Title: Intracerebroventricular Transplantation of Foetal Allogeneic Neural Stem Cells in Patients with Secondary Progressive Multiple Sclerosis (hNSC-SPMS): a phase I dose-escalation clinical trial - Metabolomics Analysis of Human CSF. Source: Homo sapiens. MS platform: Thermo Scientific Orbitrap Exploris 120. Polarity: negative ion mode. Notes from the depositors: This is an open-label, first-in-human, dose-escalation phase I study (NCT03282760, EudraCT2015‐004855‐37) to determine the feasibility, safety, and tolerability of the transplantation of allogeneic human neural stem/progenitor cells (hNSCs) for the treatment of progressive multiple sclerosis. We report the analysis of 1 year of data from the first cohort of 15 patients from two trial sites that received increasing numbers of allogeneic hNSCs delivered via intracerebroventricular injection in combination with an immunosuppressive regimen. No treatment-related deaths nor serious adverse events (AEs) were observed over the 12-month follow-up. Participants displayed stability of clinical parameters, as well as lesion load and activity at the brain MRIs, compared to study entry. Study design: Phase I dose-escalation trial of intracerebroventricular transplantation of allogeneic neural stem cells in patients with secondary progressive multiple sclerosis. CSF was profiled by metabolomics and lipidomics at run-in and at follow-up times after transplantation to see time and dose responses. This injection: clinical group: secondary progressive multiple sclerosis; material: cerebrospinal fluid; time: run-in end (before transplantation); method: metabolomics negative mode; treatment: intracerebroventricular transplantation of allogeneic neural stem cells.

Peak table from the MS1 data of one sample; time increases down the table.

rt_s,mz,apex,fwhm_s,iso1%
118,369.127,2.7e5,1,-
118,302.059,1.7e5,2,-
118,303.057,1.1e5,2,-
118,273.075,1.1e5,9,-
118,371.124,1.0e5,1,-
118,212.129,9.2e4,1,-
118,395.151,8.5e4,1,-
118,325.166,7.6e4,2,-
118,299.026,1.1e6,1,-
118,226.062,4.4e5,1,-
118,125.900,2.6e5,12,-
118,125.899,2.1e5,7,-
118,583.257,1.7e5,1,-
118,313.042,1.0e5,1,-
118,93.001,7.6e4,2,-
119,227.794,3.2e5,8,-
119,445.296,1.2e5,1,-
119,305.216,8.3e5,1,17
119,314.729,2.5e5,6,-
119,91.022,2.3e5,2,-
119,310.733,2.0e5,6,-
119,253.075,1.8e5,2,-
119,316.727,1.1e5,7,-
119,158.910,9.9e4,4,-
119,277.181,8.5e4,1,-
119,307.155,7.1e4,1,-
119,162.100,6.5e4,6,-
119,225.796,1.3e6,8,-
119,257.176,3.6e5,3,15
119,149.945,2.9e5,8,-
119,179.056,1.9e5,2,-
119,227.165,1.5e5,2,-
119,190.051,9.5e4,1,-
119,156.067,9.4e4,2,-
119,161.100,9.0e5,10,10
119,383.143,2.8e5,1,-
119,337.185,1.2e5,1,-
119,410.162,1.2e5,1,-
119,332.174,1.0e5,2,-
119,239.023,9.4e4,1,-
119,191.056,8.3e4,2,-
119,297.168,7.0e4,1,-
119,641.147,6.8e4,3,-
119,251.078,6.5e4,1,-
120,397.227,1.1e6,1,-
120,199.134,5.6e5,3,12
120,421.226,5.5e5,2,-
120,150.002,5.2e5,2,-
120,212.835,3.8e5,7,-
120,312.731,3.6e5,6,-
120,407.187,3.6e5,1,25
120,256.236,2.1e5,17,-
120,238.877,1.7e5,6,-
120,443.065,1.3e5,1,-
120,237.044,1.2e5,1,-
120,269.176,1.1e5,5,-
120,114.936,9.6e4,4,-
120,149.061,1.3e6,2,10
120,123.902,7.4e5,12,-
120,441.253,5.8e5,1,-
120,147.947,5.6e5,9,-
120,214.833,3.8e5,6,-
120,236.879,2.0e5,5,-
120,171.832,1.3e5,4,-
120,105.955,1.1e5,8,-
120,211.127,1.1e5,5,-
120,135.045,7.0e4,7,-
120,161.046,6.6e5,1,-
120,178.077,5.1e5,1,-
120,407.280,3.7e5,1,-
120,136.967,2.0e5,11,-
120,415.234,1.9e5,1,-
120,271.888,1.9e5,9,-
120,192.067,1.9e5,1,-
120,127.897,1.0e5,11,-
120,138.965,9.5e4,9,-
120,135.042,6.7e4,8,-
121,318.036,9.1e5,1,-
121,355.011,8.6e5,1,-
121,319.034,6.7e5,1,-
121,275.114,5.5e5,2,-
121,378.057,5.1e5,1,-
121,261.098,4.9e5,1,-
121,379.055,3.7e5,1,-
121,354.012,3.2e5,1,-
121,364.041,3.1e5,1,-
121,365.039,2.5e5,1,-
121,321.120,2.2e5,2,-
121,103.957,2.0e5,7,-
121,269.212,1.0e5,9,-
121,241.108,9.4e4,2,-
121,172.958,7.9e4,1,-
121,301.006,1.4e6,1,-
121,409.236,2.7e5,1,-
121,403.197,2.6e5,1,-
121,302.005,2.4e5,1,-
121,389.182,1.3e5,1,-
121,282.995,6.6e4,3,-
121,343.213,1.3e6,1,19
121,179.986,1.0e6,1,-
